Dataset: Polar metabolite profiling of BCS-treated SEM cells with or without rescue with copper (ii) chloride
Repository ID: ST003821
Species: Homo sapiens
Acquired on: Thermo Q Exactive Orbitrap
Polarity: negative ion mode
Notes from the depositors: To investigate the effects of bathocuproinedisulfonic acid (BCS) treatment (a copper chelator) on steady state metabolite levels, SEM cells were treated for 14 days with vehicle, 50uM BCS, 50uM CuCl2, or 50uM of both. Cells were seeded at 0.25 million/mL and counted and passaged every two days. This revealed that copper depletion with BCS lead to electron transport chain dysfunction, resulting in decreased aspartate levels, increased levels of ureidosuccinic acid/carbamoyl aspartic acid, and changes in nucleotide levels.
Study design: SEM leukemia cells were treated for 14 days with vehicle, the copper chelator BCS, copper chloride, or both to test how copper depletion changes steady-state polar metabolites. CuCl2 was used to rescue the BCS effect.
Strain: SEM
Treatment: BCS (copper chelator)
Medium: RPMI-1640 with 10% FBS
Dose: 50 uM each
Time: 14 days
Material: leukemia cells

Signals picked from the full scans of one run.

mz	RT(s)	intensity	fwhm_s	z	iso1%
399.043	626	1.1e5	11	-	-
113.061	626	9.6e4	30	-	-
127.004	627	1.1e6	33	-	-
265.057	627	3.0e5	14	1	6
228.997	627	2.5e5	12	-	-
261.061	627	2.3e5	17	-	-
231.028	627	1.9e5	10	-	-
279.015	627	1.6e5	16	-	-
755.081	627	1.6e5	11	-	-
142.999	627	1.5e5	20	-	-
183.030	627	1.4e5	29	-	-
401.072	627	1.3e5	15	-	-
297.025	627	1.2e5	23	-	-
347.040	628	1.3e6	11	1	10
140.012	629	8.8e5	18	-	-
258.921	629	1.8e5	15	-	-
162.041	629	1.2e5	17	-	-
198.954	630	1.5e5	24	-	-
124.988	630	1.5e5	12	-	-
171.030	632	3.0e5	15	-	-
215.020	632	2.5e5	26	-	-
359.062	633	1.4e5	27	-	-
172.958	633	6.7e5	45	-	-
458.903	633	6.4e5	21	1	16
227.020	633	3.6e5	12	-	-
242.031	633	3.2e5	15	-	-
154.947	633	2.5e5	30	-	-
389.074	633	1.6e5	32	-	-
333.047	633	1.6e5	35	-	-
118.051	633	1.6e5	15	-	-
357.047	633	1.2e5	32	-	-
435.079	633	9.7e4	16	-	-
182.010	635	5.6e5	20	1	18
409.099	635	4.0e5	13	1	25
229.012	635	1.6e5	15	-	-
232.925	635	1.1e5	15	-	-
349.078	636	2.3e5	26	-	-
361.078	637	1.2e5	38	-	-
333.060	638	1.9e6	8	1	10
172.025	638	1.3e6	11	-	-
391.089	638	4.9e5	14	-	-
144.030	638	3.8e5	12	-	-
149.024	638	3.3e5	23	-	-
397.080	638	3.0e5	9	1	15
228.051	638	2.2e5	27	-	-
282.034	638	2.2e5	11	-	-
379.069	638	1.9e5	8	-	-
347.062	638	1.9e5	26	-	-
215.033	638	1.8e5	14	-	-
329.052	638	1.6e5	22	-	-
182.046	638	1.5e5	11	-	-
198.041	638	1.4e5	17	-	-
256.046	638	1.4e5	17	-	-
258.062	638	1.3e5	15	-	-
341.052	638	1.2e5	11	-	-
375.057	638	1.1e5	32	-	-
111.045	638	1.1e5	26	-	-
475.055	638	1.1e5	8	-	-
220.046	638	1.1e5	5	-	-
322.045	638	9.6e4	11	-	-
358.956	639	2.8e5	11	1	10
319.067	639	2.2e5	14	-	-
86.025	639	9.7e5	11	-	-
359.120	639	9.5e5	10	1	16
377.017	639	8.8e5	9	1	17
221.030	639	8.5e5	12	-	-
187.025	639	7.6e5	12	-	-
235.046	639	7.0e5	14	1	10
205.035	639	6.3e5	17	-	-
337.041	639	5.9e5	10	1	18
125.024	639	4.5e5	15	-	-
198.986	639	4.3e5	12	-	-
233.030	639	3.9e5	39	-	-
361.007	639	3.5e5	12	-	-
251.041	639	3.2e5	37	-	-
293.069	639	3.1e5	6	-	-
141.019	639	3.1e5	18	-	-
131.035	639	2.9e5	32	-	-
262.057	639	2.5e5	8	-	-
307.067	639	2.4e5	14	-	-
126.020	639	2.4e5	14	-	-
179.048	639	2.3e5	8	-	-
221.013	639	2.3e5	11	-	-
395.064	639	2.2e5	9	-	-
185.046	639	2.2e5	12	-	-
159.030	639	2.2e5	14	-	-
376.998	639	2.0e5	8	-	-
239.077	639	2.0e5	12	-	-
353.090	639	1.9e5	8	-	-
303.036	639	1.8e5	14	-	-
177.041	639	1.8e5	14	-	-
143.035	639	1.6e5	41	-	-
203.020	639	1.6e5	29	-	-
170.009	639	1.6e5	17	-	-
178.992	639	1.4e5	8	-	-
235.014	639	1.4e5	12	-	-
155.035	639	1.3e5	51	-	-
274.057	639	1.3e5	25	-	-
355.016	639	1.2e5	8	-	-
110.025	639	1.2e5	23	-	-
241.036	639	1.1e5	12	-	-
302.052	639	1.0e5	9	-	-
301.057	639	1.0e5	24	-	-
279.981	639	9.7e4	9	-	-
364.057	640	1.4e6	8	-	-
407.084	640	7.2e5	17	1	22
362.005	640	6.3e5	8	-	-
395.027	640	5.7e5	9	1	15
293.051	640	5.2e5	28	1	14
367.106	640	5.1e5	8	1	17
280.978	640	3.0e5	11	-	-
398.980	640	1.0e5	9	-	-
177.004	641	1.8e6	11	1	5
259.022	641	1.7e6	10	1	7
283.030	641	8.0e5	12	-	-
175.025	641	7.8e5	11	-	-
201.038	641	7.4e5	14	-	-
263.041	641	5.0e5	33	1	14
393.012	641	2.2e5	9	-	-
241.031	641	2.1e5	13	-	-
376.021	641	2.0e5	9	-	-
133.008	641	1.8e5	9	-	-
78.959	641	1.8e5	27	-	-
143.046	641	1.6e5	11	-	-
572.978	641	1.6e5	7	-	-
394.032	641	1.6e5	8	-	-
205.047	641	1.5e5	18	-	-
437.034	641	1.5e5	8	-	-
271.046	641	1.4e5	21	-	-
205.052	641	1.4e5	12	-	-
405.068	641	1.3e5	26	-	-
369.031	641	1.3e5	6	-	-
443.030	641	1.1e5	9	-	-
169.016	641	1.1e5	20	-	-
277.033	642	1.8e5	9	-	-
366.109	642	1.6e5	8	-	-
459.016	642	1.0e5	8	-	-
351.038	642	9.9e5	9	1	11
351.074	642	2.7e5	9	-	-
206.031	642	2.5e5	14	-	-
247.026	642	2.3e5	6	-	-
350.042	642	2.3e5	9	-	-
396.971	642	2.2e5	17	-	-
219.036	642	1.1e5	15	-	-
152.035	642	9.6e4	35	-	-
169.098	642	9.6e4	23	-	-
320.067	643	6.9e5	7	-	-
275.021	644	1.9e6	6	1	10
236.988	644	1.0e6	12	1	6
318.015	644	6.6e5	6	-	-
349.022	644	5.8e5	9	-	-
333.028	644	5.4e5	8	-	-
305.032	644	5.0e5	8	-	-
274.025	644	4.4e5	6	-	-
307.048	644	4.2e5	9	1	5
133.009	644	4.1e5	8	-	-
235.992	644	3.0e5	11	-	-
299.015	644	2.4e5	12	-	-
189.004	644	1.9e5	12	-	-
348.026	644	1.4e5	9	-	-
221.046	644	1.3e5	13	-	-
332.031	644	1.3e5	9	-	-
84.009	644	1.3e5	32	-	-
107.023	644	1.2e5	8	-	-
145.123	644	1.1e5	32	-	-
243.015	644	1.1e5	12	-	-
225.062	644	1.1e5	12	-	-
304.036	644	1.0e5	6	-	-
306.052	644	1.0e5	9	-	-
314.965	645	4.6e5	11	-	-
71.014	645	4.4e5	15	-	-
308.992	645	2.1e5	8	-	-
248.041	645	1.9e5	12	-	-
108.996	645	1.7e5	137	-	-
198.004	645	1.6e5	17	-	-
395.083	645	1.5e5	24	-	-
313.969	645	1.1e5	11	-	-
431.028	645	9.9e4	18	-	-
91.040	645	9.8e4	20	-	-
170.994	647	5.1e5	21	-	-
133.055	647	2.4e5	9	-	-
96.970	648	1.4e6	29	-	-
445.054	650	6.0e5	9	1	12
174.947	650	1.5e5	23	-	-
132.974	650	1.5e5	6	-	-
259.046	651	1.2e6	12	1	13
245.030	651	1.0e6	26	1	9
78.959	651	2.6e5	20	-	-
150.002	651	1.2e5	50	-	-
219.015	651	9.8e4	14	-	-
168.991	653	1.3e6	12	-	-
436.976	653	8.4e5	14	1	19
185.009	653	4.2e5	20	-	-
305.051	653	4.0e5	12	-	-
201.041	653	1.8e5	8	-	-
361.018	653	1.4e5	9	-	-
258.921	653	1.4e5	12	-	-
123.045	653	1.3e5	29	-	-
294.994	653	1.1e5	8	-	-
347.003	653	1.0e5	11	-	-
319.031	653	9.9e4	11	-	-
372.971	653	9.7e4	9	-	-
193.992	654	3.7e5	14	-	-
211.025	654	2.8e5	12	-	-
409.099	654	2.7e5	11	1	17
139.040	654	2.1e5	12	-	-
167.035	654	2.0e5	41	-	-
241.036	654	1.2e5	15	-	-
564.965	654	9.8e4	10	1	23
110.991	654	9.7e4	54	-	-
217.035	656	1.4e6	17	-	-
315.036	656	1.6e5	23	-	-
171.030	656	1.4e5	27	-	-
351.057	656	1.2e5	9	-	-
259.057	657	1.4e5	11	-	-
149.009	657	1.1e6	11	-	-
161.009	657	1.1e6	12	-	-
425.038	657	4.4e5	5	-	-
349.022	657	4.1e5	10	1	10
119.035	657	3.9e5	12	-	-
311.062	657	2.9e5	21	-	-
232.925	657	1.8e5	3	-	-
326.974	657	1.7e5	10	-	-
406.032	657	1.5e5	20	-	-
393.067	657	1.3e5	24	-	-
127.076	657	1.3e5	384	-	-
461.036	657	1.2e5	6	-	-
407.008	657	1.1e5	9	-	-
289.033	658	1.5e6	18	1	8
392.016	658	6.2e5	18	-	-
407.028	658	5.0e5	20	1	18
401.017	658	3.9e5	7	1	17
400.021	658	9.7e4	8	-	-
379.033	659	6.7e5	15	1	13
377.016	659	5.2e5	8	1	13
134.988	659	2.9e5	8	-	-
365.017	659	2.8e5	9	-	-
378.037	659	1.9e5	14	-	-
135.070	659	1.6e5	6	-	-
463.053	659	1.6e5	9	1	16
201.004	659	1.5e5	8	-	-
519.037	659	1.5e5	8	-	-
376.020	659	1.4e5	6	-	-
142.999	659	1.3e5	14	-	-
218.039	659	1.2e5	17	-	-
113.061	659	1.0e5	29	-	-
474.973	660	1.2e5	11	1	16
135.024	660	7.0e5	13	-	-
459.001	660	5.4e5	9	1	17
88.988	660	4.8e5	14	-	-
497.055	660	3.7e5	9	-	-
193.035	660	3.1e5	17	-	-
239.004	660	2.3e5	17	-	-
452.992	660	2.1e5	9	1	25
139.004	660	1.4e5	21	-	-
309.992	660	1.3e5	18	-	-
445.004	660	1.2e5	9	-	-
183.103	660	1.2e5	65	-	-
228.984	660	1.1e5	6	-	-
244.971	660	1.1e5	9	-	-
280.983	660	1.1e5	69	-	-
480.982	660	1.0e5	11	-	-
437.019	661	1.7e6	9	1	13
228.997	662	7.2e5	15	-	-
157.012	662	4.6e5	14	-	-
307.048	662	3.1e5	12	-	-
72.993	662	1.9e5	17	-	-
159.066	662	1.8e5	322	-	-
177.092	662	1.6e5	410	-	-
170.958	662	1.6e5	17	-	-
535.036	662	1.3e5	6	-	-
216.951	662	1.3e5	9	-	-
395.019	662	1.3e5	11	-	-
226.018	662	1.2e5	3	-	-
328.938	662	9.6e4	14	-	-
415.037	663	9.5e5	11	-	-
310.988	663	5.5e5	18	1	8
456.993	663	5.4e5	12	1	18
602.988	663	3.0e5	19	1	26
350.042	663	1.7e5	15	-	-
272.041	663	1.6e5	20	-	-
284.268	663	1.3e5	86	-	-
155.108	663	1.0e5	23	-	-
423.082	664	1.9e5	11	-	-
422.976	664	1.8e5	11	-	-
351.038	665	6.6e5	18	1	16
152.989	665	3.0e5	9	-	-
279.053	665	2.8e5	12	-	-
527.066	665	2.2e5	10	1	22
481.047	665	1.5e5	12	-	-
469.971	665	1.3e5	9	-	-
164.056	665	1.2e5	15	-	-
117.056	665	1.2e5	9	-	-
118.041	665	1.1e5	139	-	-
429.089	665	1.1e5	18	-	-
274.028	665	1.0e5	13	-	-
439.053	665	1.0e5	15	-	-
91.022	666	2.0e6	129	-	-
87.045	666	5.2e5	423	-	-
735.983	666	5.1e5	12	1	24
135.034	666	4.8e5	17	-	-
199.025	666	3.3e5	17	-	-
295.067	666	1.7e5	23	-	-
751.964	666	1.3e5	12	-	-
112.986	666	1.1e5	100	-	-
319.044	667	1.3e6	18	1	9
367.486	667	1.2e5	9	-	-
565.049	668	2.0e6	12	1	23
289.115	668	2.6e5	10	-	-
282.020	668	2.6e5	9	-	-
392.904	668	2.3e5	16	-	-
757.968	668	2.2e5	7	-	-
416.040	668	2.0e5	10	-	-
138.986	668	1.2e5	22	-	-
176.020	668	9.7e4	7	-	-
278.952	669	3.0e5	13	-	-
381.049	669	6.1e5	24	-	-
264.474	669	6.0e5	12	-	-
558.912	669	4.6e5	14	1	21
425.038	669	3.6e5	16	-	-
223.046	669	3.4e5	10	-	-
388.966	669	2.5e5	33	-	-
90.971	669	2.5e5	18	-	-
158.925	669	1.5e5	13	-	-
146.025	669	1.4e5	195	-	-
97.029	669	1.4e5	7	-	-
285.025	669	1.3e5	39	-	-
96.009	669	1.1e5	7	-	-
587.980	669	1.1e5	14	1	43
122.033	669	9.9e4	29	-	-
201.982	669	9.9e4	18	-	-
543.935	670	2.7e5	9	1	15
549.939	670	1.9e5	12	-	-
625.940	670	1.6e5	12	1	25
561.948	670	1.2e5	9	-	-
426.022	671	1.9e6	15	1	12
134.047	671	4.9e5	15	-	-
516.973	671	4.9e5	7	2	34
545.968	671	4.6e5	12	1	22
78.959	671	3.8e5	7	-	-
250.145	671	1.3e5	18	-	-
169.015	671	1.1e5	13	-	-
401.073	671	9.6e4	14	-	-
321.027	672	1.4e5	15	-	-
380.053	672	1.3e5	25	-	-
279.015	672	1.2e6	10	1	14
241.012	672	1.1e6	9	1	9
135.025	672	2.4e5	9	-	-
195.030	672	2.4e5	13	-	-
394.031	672	1.6e5	16	-	-
295.046	672	1.2e5	10	-	-
265.057	672	1.1e5	13	-	-
180.990	672	1.0e5	12	-	-
395.028	674	5.0e5	10	-	-
177.004	674	3.8e5	12	-	-
402.995	674	2.7e5	10	1	15
278.051	674	1.2e5	9	-	-
327.036	674	1.2e5	21	-	-
251.041	675	3.3e5	21	-	-
179.020	675	1.8e6	13	-	-
704.004	675	5.3e5	12	1	32
205.160	675	1.9e5	519	-	-
417.055	675	1.8e5	7	-	-
163.040	675	1.8e5	13	-	-
351.497	675	1.7e5	6	-	-
106.996	675	1.4e5	30	-	-
144.111	675	1.4e5	494	-	-
536.068	675	1.2e5	10	-	-
99.045	675	1.1e5	409	-	-
362.051	676	4.6e5	11	1	26
261.966	677	1.0e6	15	-	-
114.020	677	4.0e5	12	-	-
405.040	677	3.2e5	10	-	-
176.034	677	3.1e5	9	-	-
281.051	677	3.0e5	14	-	-
309.046	677	3.0e5	36	-	-
509.059	677	2.8e5	12	1	24
321.047	677	2.8e5	20	-	-
157.026	677	2.8e5	12	-	-
200.986	677	2.3e5	21	-	-
362.993	677	1.9e5	170	-	-
287.041	677	1.9e5	18	-	-
367.031	677	1.8e5	15	-	-
159.030	677	1.7e5	20	-	-
241.035	677	1.7e5	10	-	-
571.010	677	1.7e5	10	1	28
329.052	677	1.2e5	39	-	-
133.027	677	1.1e5	10	-	-
363.069	677	1.1e5	18	-	-
277.020	677	1.1e5	4	-	-
111.045	677	1.1e5	16	-	-
203.020	677	1.1e5	13	-	-
466.943	677	1.0e5	15	-	-
351.080	678	6.9e5	9	1	14
267.036	678	5.5e5	10	1	16
391.044	678	1.6e5	9	-	-
293.051	678	1.4e6	12	1	12
373.062	678	9.3e5	9	1	11
158.010	678	8.3e5	10	-	-
115.004	678	7.1e5	12	-	-
